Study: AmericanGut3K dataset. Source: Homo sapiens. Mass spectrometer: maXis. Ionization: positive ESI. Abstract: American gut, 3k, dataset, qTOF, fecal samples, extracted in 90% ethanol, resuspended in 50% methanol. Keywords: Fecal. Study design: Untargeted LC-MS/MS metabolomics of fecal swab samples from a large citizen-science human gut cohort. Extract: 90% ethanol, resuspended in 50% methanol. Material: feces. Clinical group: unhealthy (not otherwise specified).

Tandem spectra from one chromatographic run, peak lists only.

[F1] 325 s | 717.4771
{(213.169 88),(225.163 114),(247.167 107),(337.253 220),(355.261 749),(356.266 244),(357.277 999),(358.287 173),(373.272 835),(374.275 256)}

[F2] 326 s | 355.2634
{(95.086 219),(107.086 170),(119.086 156),(229.194 149),(313.186 201),(314.190 236),(331.192 999),(332.198 305),(337.255 215),(355.260 638)}

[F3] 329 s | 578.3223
{(121.099 420),(131.088 404),(133.100 436),(145.101 491),(201.162 666),(381.232 420),(421.736 420),(441.244 999),(575.302 428),(576.386 420)}

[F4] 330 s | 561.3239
{(145.102 203),(159.113 174),(163.111 147),(201.164 158),(227.199 131),(259.209 131),(323.258 142),(379.246 185),(501.267 126),(561.327 999)}

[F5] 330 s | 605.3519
{(124.083 136),(133.082 140),(164.906 136),(227.201 231),(297.170 146),(602.406 181),(603.282 143),(603.338 174),(603.826 140),(605.351 999)}

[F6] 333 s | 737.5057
{(129.070 23),(159.115 24),(297.202 22),(419.191 20),(617.345 18),(734.481 21),(735.314 24),(735.371 19),(735.444 19),(737.502 999)}

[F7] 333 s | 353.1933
{(91.057 95),(105.070 49),(111.117 62),(183.109 52),(185.100 49),(233.144 54),(278.017 80),(293.169 147),(313.189 83),(353.195 999)}

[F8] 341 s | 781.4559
{(196.138 51),(199.167 161),(200.169 63),(723.443 75),(777.520 113),(778.428 52),(778.507 52),(779.440 63),(779.514 340),(781.458 999)}

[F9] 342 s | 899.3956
{(133.087 74),(183.116 73),(197.137 101),(539.300 111),(779.349 94),(837.386 83),(839.374 227),(840.374 125),(897.414 382),(899.391 999)}

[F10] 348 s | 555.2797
{(133.089 136),(159.118 101),(171.139 123),(178.128 105),(289.179 103),(435.246 199),(436.243 125),(495.258 217),(553.344 182),(555.273 999)}

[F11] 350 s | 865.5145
{(133.100 61),(171.136 136),(172.149 63),(215.131 119),(259.154 71),(281.252 134),(313.268 78),(454.294 111),(861.573 85),(865.512 999)}

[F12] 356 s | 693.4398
{(133.088 42),(213.184 55),(232.131 32),(577.291 33),(613.345 32),(689.447 48),(690.450 117),(691.435 79),(691.488 32),(693.440 999)}

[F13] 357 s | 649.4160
{(214.188 27),(221.155 20),(269.209 20),(306.150 18),(645.434 21),(646.422 110),(647.373 30),(647.438 109),(647.895 19),(649.414 999)}

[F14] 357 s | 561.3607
{(133.087 21),(146.095 19),(166.097 18),(375.198 29),(444.271 26),(554.686 19),(558.331 39),(558.372 57),(559.382 48),(561.359 999)}

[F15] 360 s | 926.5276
{(143.118 411),(260.160 516),(343.143 512),(371.137 940),(484.226 588),(597.314 999),(600.365 436),(825.557 741),(867.402 694),(923.563 529)}

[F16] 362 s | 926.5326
{(157.102 295),(171.115 424),(371.134 999),(485.224 306),(597.311 431),(805.397 310),(825.552 594),(826.553 348),(865.424 363),(868.398 333)}

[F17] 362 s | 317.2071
{(75.065 121),(176.998 108),(212.238 241),(231.094 129),(254.247 999),(255.255 202),(256.257 164),(263.225 112),(271.287 112),(297.304 129)}

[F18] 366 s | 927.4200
{(133.090 70),(145.104 54),(171.114 73),(567.296 55),(867.407 105),(868.395 136),(923.445 52),(925.446 267),(925.513 59),(927.425 999)}

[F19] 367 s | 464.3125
{(155.010 124),(166.097 104),(199.173 86),(205.195 124),(227.203 76),(292.298 494),(293.304 115),(327.288 135),(343.226 80),(464.309 999)}

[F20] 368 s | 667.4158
{(85.102 278),(89.061 653),(121.064 344),(133.085 990),(144.077 270),(165.090 261),(177.112 555),(665.425 377),(665.757 782),(667.412 999)}

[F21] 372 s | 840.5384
{(227.200 36),(228.204 22),(639.359 24),(836.581 22),(837.503 25),(838.004 19),(838.507 14),(840.538 999)}

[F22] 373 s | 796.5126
{(227.200 26),(228.204 23),(595.330 28),(792.563 18),(793.475 15),(796.513 999)}

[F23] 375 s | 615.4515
{(89.060 53),(133.085 48),(177.112 23),(227.201 999),(228.204 151),(229.206 12),(419.225 20),(597.421 109),(598.424 36),(615.451 114)}

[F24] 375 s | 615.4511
{(89.060 47),(133.086 50),(177.112 27),(227.200 999),(228.204 166),(229.207 16),(419.225 16),(597.421 158),(598.424 55),(615.451 165)}

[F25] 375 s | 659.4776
{(89.060 51),(133.086 51),(177.112 21),(227.200 999),(228.204 159),(463.252 18),(597.420 17),(641.448 82),(642.451 31),(659.477 140)}

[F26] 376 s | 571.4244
{(89.060 34),(133.085 37),(177.112 23),(227.200 999),(228.204 146),(229.207 17),(375.197 10),(553.395 125),(554.398 38),(571.424 72)}

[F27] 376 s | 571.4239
{(89.060 35),(133.086 42),(177.112 26),(227.200 999),(228.204 155),(229.205 13),(359.279 12),(553.395 188),(554.398 52),(571.425 111)}

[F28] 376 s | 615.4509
{(89.060 40),(133.086 45),(177.112 23),(227.200 999),(228.203 167),(229.207 18),(553.395 18),(597.422 112),(598.424 35),(615.452 111)}

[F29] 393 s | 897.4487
{(657.362 87),(717.380 120),(777.402 90),(837.424 192),(893.483 81),(893.594 121),(894.594 72),(895.463 265),(895.564 93),(897.447 999)}

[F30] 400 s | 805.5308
{(89.061 30),(133.083 43),(211.147 26),(511.295 27),(569.354 37),(691.373 39),(751.384 32),(802.567 26),(803.190 27),(805.527 999)}

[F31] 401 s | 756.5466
{(89.061 170),(133.088 125),(307.264 280),(325.271 391),(453.294 131),(513.323 143),(693.383 290),(753.403 999),(754.413 439),(756.543 478)}

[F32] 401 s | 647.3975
{(133.087 69),(227.205 49),(325.274 67),(643.398 37),(643.898 57),(644.405 60),(644.445 37),(645.360 46),(645.421 102),(647.399 999)}

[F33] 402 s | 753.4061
{(453.294 116),(513.318 122),(573.343 145),(633.365 230),(693.379 270),(694.388 114),(749.463 613),(750.473 602),(751.469 349),(753.408 999)}

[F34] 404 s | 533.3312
{(87.044 50),(89.060 131),(133.087 92),(177.112 75),(227.204 64),(255.232 852),(256.236 201),(522.848 45),(531.379 314),(533.332 999)}

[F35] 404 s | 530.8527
{(89.060 176),(105.070 35),(133.086 61),(232.134 45),(255.231 999),(256.235 199),(333.186 30),(522.837 55),(529.297 46),(530.851 101)}

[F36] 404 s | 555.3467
{(89.060 59),(133.084 71),(177.112 54),(227.199 651),(228.202 110),(255.231 370),(256.232 92),(552.268 91),(553.346 82),(555.345 999)}

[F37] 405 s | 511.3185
{(89.060 68),(117.090 19),(133.088 99),(177.111 41),(188.102 17),(221.138 34),(227.200 99),(255.231 808),(256.235 141),(511.319 999)}

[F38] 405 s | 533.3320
{(89.060 36),(133.088 58),(177.109 35),(227.200 65),(255.232 625),(256.237 107),(522.839 43),(530.860 56),(531.381 166),(533.331 999)}

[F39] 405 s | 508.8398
{(89.061 115),(133.085 137),(177.109 53),(210.118 37),(221.140 34),(227.201 93),(255.231 999),(256.234 213),(257.236 32),(507.295 44)}

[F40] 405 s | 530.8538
{(89.060 93),(133.084 85),(210.114 100),(221.135 48),(255.231 999),(256.234 220),(522.332 50),(529.296 71),(529.338 73),(530.856 58)}

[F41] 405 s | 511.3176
{(89.061 89),(133.086 88),(177.111 36),(227.200 270),(228.203 33),(255.232 782),(256.234 112),(500.326 38),(509.348 47),(511.318 999)}

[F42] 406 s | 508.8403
{(81.072 33),(89.059 101),(95.086 39),(117.092 36),(133.086 62),(211.203 50),(227.200 284),(255.232 999),(256.235 227),(507.294 36)}

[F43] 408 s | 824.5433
{(255.233 25),(256.235 23),(595.330 24),(820.590 20),(824.544 999)}

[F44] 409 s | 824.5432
{(255.232 25),(256.235 21),(595.330 23),(820.595 19),(824.544 999)}

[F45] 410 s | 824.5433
{(255.232 33),(256.236 18),(595.332 22),(820.590 19),(824.543 999)}

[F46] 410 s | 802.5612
{(89.060 62),(133.086 75),(177.111 43),(221.136 13),(255.231 999),(256.235 176),(257.238 15),(299.259 15),(387.310 21),(802.562 64)}

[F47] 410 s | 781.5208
{(551.302 10),(779.514 999),(781.521 102)}

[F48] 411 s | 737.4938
{(507.278 11),(735.488 999),(737.494 103)}

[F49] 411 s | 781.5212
{(551.304 11),(779.514 999),(781.521 108)}

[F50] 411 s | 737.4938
{(507.278 12),(735.487 999),(737.494 108)}

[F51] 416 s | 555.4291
{(89.060 24),(133.085 25),(177.111 19),(255.232 999),(256.235 169),(257.238 21),(537.400 178),(538.403 57),(539.405 13),(555.429 74)}

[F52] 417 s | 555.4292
{(89.060 30),(133.086 25),(177.112 16),(255.231 999),(256.235 175),(257.238 22),(537.399 149),(538.402 42),(539.405 11),(555.430 62)}

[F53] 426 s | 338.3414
{(84.911 136),(107.086 100),(125.102 103),(125.137 114),(142.125 95),(226.220 100),(292.013 109),(303.303 109),(321.311 133),(338.345 999)}

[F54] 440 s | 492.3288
{(89.061 73),(133.085 92),(166.089 36),(171.136 84),(177.112 32),(188.102 51),(239.235 50),(283.263 999),(284.268 158),(490.391 74)}

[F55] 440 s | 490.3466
{(89.060 89),(133.085 76),(144.077 47),(166.090 34),(171.135 33),(239.237 51),(283.263 999),(284.265 171),(285.265 41),(488.301 47)}

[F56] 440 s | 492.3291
{(89.060 71),(133.085 57),(166.091 43),(177.113 50),(188.104 33),(239.235 43),(283.263 999),(284.266 246),(285.269 24),(490.388 24)}

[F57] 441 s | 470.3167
{(81.071 41),(89.060 59),(109.102 27),(121.105 25),(133.086 32),(188.105 54),(210.120 25),(283.263 999),(284.265 155),(470.316 126)}

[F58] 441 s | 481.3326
{(85.101 42),(87.045 24),(89.060 210),(95.085 28),(109.102 29),(133.086 194),(177.113 93),(239.239 39),(283.263 999),(284.266 230)}

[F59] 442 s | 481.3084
{(83.085 25),(89.061 124),(133.085 134),(177.113 92),(221.138 40),(239.239 57),(283.263 683),(284.267 167),(470.834 17),(481.308 999)}

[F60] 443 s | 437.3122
{(81.071 50),(87.047 46),(89.060 359),(98.983 140),(133.085 278),(134.089 37),(177.111 160),(239.235 52),(283.263 999),(284.266 166)}

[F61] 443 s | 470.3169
{(95.085 73),(177.118 85),(239.234 77),(283.262 999),(284.269 191),(307.718 60),(322.313 57),(333.186 45),(421.237 50),(467.301 50)}

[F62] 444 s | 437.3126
{(89.060 284),(95.087 45),(98.985 122),(116.998 31),(133.085 211),(177.111 166),(195.121 27),(239.237 66),(283.263 999),(284.267 243)}

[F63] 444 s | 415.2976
{(87.047 61),(89.060 403),(95.084 58),(109.101 69),(133.085 306),(137.134 57),(177.113 166),(239.236 139),(283.263 999),(284.267 351)}

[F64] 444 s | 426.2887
{(97.066 220),(131.087 174),(151.073 220),(239.237 318),(251.248 210),(283.264 999),(284.269 256),(299.238 195),(341.225 266),(365.311 174)}

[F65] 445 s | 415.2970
{(89.061 334),(95.088 129),(133.087 277),(134.087 85),(177.113 323),(221.140 143),(239.235 187),(283.263 999),(284.263 243),(371.225 78)}

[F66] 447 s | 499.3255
{(87.045 67),(89.059 94),(121.102 71),(164.155 89),(179.178 60),(198.025 60),(309.286 67),(319.299 74),(321.291 82),(499.322 999)}

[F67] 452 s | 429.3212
{(83.087 109),(109.102 102),(133.083 55),(165.091 87),(187.125 65),(203.173 57),(283.262 999),(284.267 169),(427.334 84),(429.325 637)}

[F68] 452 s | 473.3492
{(123.117 43),(281.255 51),(283.263 999),(284.267 196),(309.269 61),(363.181 51),(470.322 86),(471.279 42),(471.330 97),(473.347 205)}

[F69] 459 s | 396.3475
{(86.097 999),(87.101 91),(88.106 52),(132.101 986),(133.102 95),(169.068 51),(247.236 50),(350.348 121),(379.337 64),(396.349 518)}

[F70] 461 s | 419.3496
{(137.060 968),(138.066 225),(163.075 268),(177.091 999),(191.106 405),(273.223 146),(274.222 121),(297.277 122),(400.333 106),(419.350 399)}

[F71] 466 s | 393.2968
{(86.096 76),(132.109 97),(137.919 92),(145.050 53),(153.093 66),(155.088 62),(219.137 55),(269.212 53),(391.315 97),(393.296 999)}

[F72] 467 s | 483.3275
{(137.131 37),(175.119 27),(205.193 46),(283.249 31),(297.279 35),(363.307 29),(481.220 27),(481.290 65),(481.350 999),(483.329 336)}

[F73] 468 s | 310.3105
{(85.102 98),(97.100 90),(111.086 109),(111.116 90),(121.108 90),(148.929 98),(166.054 101),(271.255 98),(293.287 182),(310.313 999)}

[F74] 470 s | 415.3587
{(125.132 24),(151.075 999),(152.078 117),(165.087 32),(176.085 33),(177.089 33),(191.106 188),(205.124 42),(309.275 51),(415.353 95)}

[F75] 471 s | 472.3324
{(81.068 132),(137.133 104),(141.124 94),(171.137 999),(199.168 430),(227.202 480),(257.194 107),(311.297 129),(469.353 495),(470.346 221)}

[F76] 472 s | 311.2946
{(81.071 59),(92.931 52),(111.083 57),(123.095 40),(184.117 47),(212.210 47),(271.266 74),(309.143 55),(309.278 62),(311.296 999)}

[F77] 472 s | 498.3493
{(87.045 74),(89.059 261),(133.086 182),(177.112 88),(221.136 39),(311.294 999),(312.298 276),(313.299 33),(495.317 33),(498.348 137)}

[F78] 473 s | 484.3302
{(85.102 68),(166.089 57),(177.111 57),(267.266 81),(311.250 42),(311.293 999),(312.296 283),(313.302 44),(351.214 49),(481.356 61)}

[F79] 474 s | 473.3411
{(85.103 25),(89.059 283),(133.087 221),(177.110 90),(221.137 34),(227.196 26),(311.294 999),(312.297 226),(313.303 36),(471.327 24)}

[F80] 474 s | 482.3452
{(89.060 57),(123.116 39),(133.086 85),(177.111 57),(188.103 53),(267.266 39),(311.294 999),(312.298 177),(421.245 40),(480.292 44)}

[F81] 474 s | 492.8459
{(87.044 25),(89.061 163),(131.069 19),(133.086 224),(175.096 18),(177.113 109),(199.123 21),(221.136 28),(311.294 999),(312.297 172)}

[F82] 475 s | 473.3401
{(87.043 31),(89.059 235),(109.102 24),(133.085 267),(134.088 31),(177.113 102),(221.137 28),(267.269 33),(311.295 999),(312.298 245)}

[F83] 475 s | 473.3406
{(89.060 212),(90.064 33),(102.069 29),(133.086 217),(155.098 26),(177.112 126),(221.137 29),(311.294 999),(312.297 225),(313.301 24)}

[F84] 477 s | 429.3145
{(81.069 48),(89.061 307),(95.085 98),(133.085 190),(171.138 52),(177.115 114),(227.201 52),(311.294 999),(312.296 170),(409.353 49)}

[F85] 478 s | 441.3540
{(95.086 61),(113.138 61),(133.084 90),(144.076 66),(263.282 59),(267.273 184),(311.295 192),(312.301 102),(438.511 87),(441.358 999)}

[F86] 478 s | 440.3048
{(95.084 496),(123.115 340),(172.145 215),(243.149 222),(267.262 242),(296.197 294),(311.297 999),(312.302 333),(438.442 222),(438.498 438)}

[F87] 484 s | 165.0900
{(137.096 395),(138.096 114),(147.089 91),(165.090 999)}

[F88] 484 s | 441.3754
{(121.100 79),(123.118 66),(138.859 50),(233.186 55),(235.166 48),(287.242 66),(294.240 53),(311.298 100),(418.055 53),(441.373 999)}

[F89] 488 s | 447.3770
{(98.986 48),(149.043 40),(165.091 999),(166.094 104),(167.056 46),(283.265 236),(284.268 71),(299.059 72),(445.245 81),(445.371 91)}

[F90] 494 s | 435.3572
{(98.984 999),(116.996 136),(177.109 28),(213.986 27),(227.196 27),(228.197 28),(267.173 49),(312.299 27),(415.379 49),(433.300 83)}

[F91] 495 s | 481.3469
{(87.045 36),(133.111 53),(138.052 39),(203.126 50),(311.297 101),(312.296 56),(339.296 42),(342.311 36),(479.555 42),(481.351 999)}

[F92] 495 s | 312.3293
{(85.061 41),(102.088 36),(113.124 43),(129.072 38),(131.079 33),(159.115 33),(286.318 35),(296.331 34),(310.308 87),(312.326 999)}

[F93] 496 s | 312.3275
{(100.078 18),(111.116 15),(167.145 21),(173.130 16),(185.153 15),(229.193 34),(269.306 16),(285.900 16),(310.313 83),(312.326 999)}

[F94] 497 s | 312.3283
{(115.052 43),(139.122 39),(145.096 42),(151.109 31),(270.285 27),(312.324 999)}

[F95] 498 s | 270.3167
{(95.084 43),(168.028 65),(175.149 58),(252.193 53),(258.873 87),(270.316 999)}

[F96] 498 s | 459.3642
{(130.074 85),(133.085 132),(133.104 97),(165.083 108),(259.202 129),(283.263 999),(311.292 396),(457.298 120),(457.420 108),(459.363 103)}

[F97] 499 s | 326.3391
{(190.166 61),(205.041 65),(279.139 46),(284.298 118),(285.284 78),(286.315 49),(307.226 46),(324.246 49),(324.336 49),(326.340 999)}

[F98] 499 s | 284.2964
{(83.087 80),(85.096 139),(99.120 80),(133.994 80),(145.104 111),(146.104 80),(187.147 84),(200.866 84),(265.254 124),(284.294 999)}

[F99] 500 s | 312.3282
{(133.034 43),(138.127 62),(140.149 66),(159.117 56),(195.175 54),(202.879 73),(223.058 79),(237.157 79),(310.303 73),(312.325 999)}

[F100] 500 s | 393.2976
{(109.103 76),(149.022 194),(149.133 30),(150.024 33),(166.075 30),(167.033 62),(231.215 31),(343.338 22),(347.109 45),(393.299 999)}

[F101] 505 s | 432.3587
{(98.985 999),(163.075 100),(164.082 281),(177.087 98),(189.092 363),(191.105 928),(192.113 102),(414.350 94),(430.375 120),(432.358 520)}

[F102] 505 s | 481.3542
{(87.042 105),(101.094 64),(171.030 96),(191.103 78),(197.122 57),(267.280 69),(293.207 62),(307.188 57),(479.424 73),(481.351 999)}

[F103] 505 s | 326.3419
{(180.099 27),(221.134 21),(229.193 28),(267.238 27),(284.294 246),(285.294 116),(287.307 24),(298.221 38),(309.262 43),(326.344 999)}

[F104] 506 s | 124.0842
{(83.061 147),(124.087 999)}

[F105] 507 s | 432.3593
{(98.984 370),(116.994 73),(151.074 149),(152.082 129),(164.085 242),(189.091 108),(191.106 999),(325.313 74),(414.348 74),(432.360 811)}

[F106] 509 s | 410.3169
{(95.086 88),(124.088 53),(150.066 112),(151.074 485),(189.090 172),(191.106 93),(206.124 60),(408.311 114),(408.342 78),(410.319 999)}

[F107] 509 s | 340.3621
{(128.108 177),(139.116 94),(166.162 88),(198.183 156),(219.208 82),(240.236 195),(284.292 197),(321.313 141),(338.342 551),(340.358 999)}

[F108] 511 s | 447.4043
{(85.103 95),(89.059 698),(133.087 397),(151.098 79),(177.111 86),(195.120 519),(311.291 406),(341.342 106),(445.240 93),(447.407 999)}

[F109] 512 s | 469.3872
{(95.090 13),(340.900 11),(341.299 13),(401.896 12),(453.392 11),(455.531 12),(466.539 79),(467.335 186),(467.542 64),(469.386 999)}

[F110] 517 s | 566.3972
{(117.053 84),(159.120 49),(199.134 62),(199.169 70),(227.200 999),(228.205 222),(255.234 76),(283.273 89),(310.309 70),(311.294 115)}

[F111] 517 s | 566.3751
{(95.085 90),(117.058 67),(117.091 122),(199.166 62),(227.200 798),(228.203 127),(282.280 89),(310.305 92),(311.294 141),(566.371 999)}

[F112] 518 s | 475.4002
{(98.986 140),(103.078 28),(140.036 23),(271.246 28),(311.243 28),(311.294 999),(312.257 26),(312.297 223),(435.372 29),(473.266 37)}

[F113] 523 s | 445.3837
{(97.102 50),(108.087 51),(137.096 47),(339.284 49),(339.325 999),(340.327 334),(341.332 61),(417.383 78),(443.334 85),(443.375 64)}

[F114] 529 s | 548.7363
{(108.086 198),(117.091 754),(118.093 115),(137.873 109),(146.111 154),(175.133 999),(204.154 126),(227.202 132),(233.177 400),(234.178 139)}

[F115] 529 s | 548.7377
{(87.046 95),(99.080 120),(108.087 141),(115.076 225),(117.091 999),(118.090 97),(137.108 104),(157.118 129),(175.132 573),(233.175 354)}

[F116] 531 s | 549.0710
{(108.086 150),(115.077 87),(117.091 999),(137.108 188),(146.112 162),(175.132 954),(204.155 139),(233.175 350),(291.217 154),(311.294 140)}

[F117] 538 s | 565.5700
{(117.091 264),(175.133 199),(227.201 147),(281.297 302),(282.280 855),(283.284 251),(310.310 999),(311.320 208),(327.339 264),(565.567 879)}

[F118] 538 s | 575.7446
{(81.031 190),(87.046 177),(117.091 999),(146.113 159),(175.133 292),(233.175 230),(255.232 238),(273.186 256),(352.251 238),(573.363 151)}
